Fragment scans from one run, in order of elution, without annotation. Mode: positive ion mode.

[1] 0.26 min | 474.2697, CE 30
LARGE [20-100%]: [76.1451, 88.1123, 113.0599, 135.5825, 162.6603]

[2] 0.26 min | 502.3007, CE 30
LARGE [20-100%]: [75.8233, 78.3446, 88.1119, 120.5357, 291.2711, 453.6122]

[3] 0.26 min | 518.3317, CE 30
LARGE [20-100%]: [88.1118, 102.1276, 225.8873, 313.2803, 360.7390, 400.1611, 452.1708]

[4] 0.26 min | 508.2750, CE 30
LARGE [20-100%]: [66.8156, 88.1122, 126.3857]

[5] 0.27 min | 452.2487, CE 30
LARGE [20-100%]: [78.0689, 164.8105, 186.1679, 235.8471, 253.2503, 281.8941, 288.9337, 435.0692]

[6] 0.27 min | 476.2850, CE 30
LARGE [20-100%]: [88.1118, 88.9250, 99.0441, 106.0967, 123.0799, 287.7053]

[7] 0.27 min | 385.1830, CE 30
LARGE [20-100%]: [59.0602, 64.0434, 97.0649, 109.0648, 123.0415, 137.0572, 197.0779, 331.2231, 376.0051]

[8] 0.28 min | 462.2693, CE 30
LARGE [20-100%]: [88.1120, 99.0435, 101.0596, 102.1276, 223.0152, 320.7270]

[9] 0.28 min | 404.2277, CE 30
LARGE [20-100%]: [88.1120, 97.0645, 99.0441, 144.0403]

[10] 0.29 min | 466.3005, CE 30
LARGE [20-100%]: [81.5908, 97.0652, 99.0440, 143.2503, 185.0316]

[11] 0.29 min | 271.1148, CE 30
LARGE [20-100%]: [65.0376, 90.8757, 171.9277, 267.9423]

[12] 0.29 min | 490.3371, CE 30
LARGE [20-100%]: [59.0602, 88.1122, 97.0645, 108.0810]

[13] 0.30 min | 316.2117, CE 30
LARGE [20-100%]: [88.1121, 111.0441, 123.0805, 181.9681, 316.2142]

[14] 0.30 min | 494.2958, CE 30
LARGE [20-100%]: [59.0602, 65.1422, 67.5112, 98.7601, 106.4815, 163.9259, 194.2557, 416.9395]

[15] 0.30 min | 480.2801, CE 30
LARGE [20-100%]: [53.6757, 88.1117, 144.7758, 176.2430]

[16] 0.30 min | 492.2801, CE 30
LARGE [20-100%]: [88.1120, 97.0649, 99.0442, 123.0804, 305.7532, 387.7166, 470.3019]

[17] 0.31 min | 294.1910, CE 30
LARGE [20-100%]: [51.0268, 78.0153, 171.1012, 260.1311]

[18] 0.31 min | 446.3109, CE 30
LARGE [20-100%]: [69.1037, 69.1092, 88.1121, 92.7426, 137.7584, 143.5582, 192.9515, 279.5059, 284.9719, 315.6366, 377.5659]

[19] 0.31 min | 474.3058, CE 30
LARGE [20-100%]: [79.4561, 87.0122, 88.1121, 101.6637, 112.6983, 292.0683]

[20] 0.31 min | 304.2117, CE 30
LARGE [20-100%]: [61.5474, 109.2648, 168.8136, 189.3814]

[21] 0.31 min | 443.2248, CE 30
LARGE [20-100%]: [68.2633, 72.0405, 82.4596, 101.6873, 119.6193, 129.3643, 266.3862, 371.3961]

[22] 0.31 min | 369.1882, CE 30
LARGE [20-100%]: [123.0801, 163.1715, 174.9861, 209.0785, 345.8344]

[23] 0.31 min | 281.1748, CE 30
LARGE [20-100%]: [104.9921, 123.0801]
SMALL [0-20%]: [212.2628]

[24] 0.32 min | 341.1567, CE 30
LARGE [20-100%]: [57.0569, 109.1018, 183.0631, 341.1569]

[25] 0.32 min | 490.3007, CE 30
LARGE [20-100%]: [75.5773, 86.7502, 88.1120, 97.0651, 118.7013, 119.4654, 153.4137, 243.4509, 371.6738]

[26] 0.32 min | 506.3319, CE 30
LARGE [20-100%]: [86.0748, 88.1120, 97.0651, 99.0442, 123.0800, 270.3063, 273.2595]

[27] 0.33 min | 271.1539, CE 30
LARGE [20-100%]: [50.6087, 58.6647, 101.6657, 108.6011, 109.1009, 271.1501]

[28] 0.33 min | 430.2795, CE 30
LARGE [20-100%]: [88.1120, 90.9276, 99.0437, 239.0063]

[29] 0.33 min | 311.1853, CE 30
LARGE [20-100%]: [69.0696, 131.6280, 311.1841]

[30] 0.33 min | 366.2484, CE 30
LARGE [20-100%]: [74.9379, 93.8600, 95.0852, 240.1426]

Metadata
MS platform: Thermo Orbitrap ID-X Tribrid
Study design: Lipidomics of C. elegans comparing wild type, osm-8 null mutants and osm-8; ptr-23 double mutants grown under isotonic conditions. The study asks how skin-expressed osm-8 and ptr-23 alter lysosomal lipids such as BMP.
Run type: pooled QC
Method: positive mode lipidomics, C18
This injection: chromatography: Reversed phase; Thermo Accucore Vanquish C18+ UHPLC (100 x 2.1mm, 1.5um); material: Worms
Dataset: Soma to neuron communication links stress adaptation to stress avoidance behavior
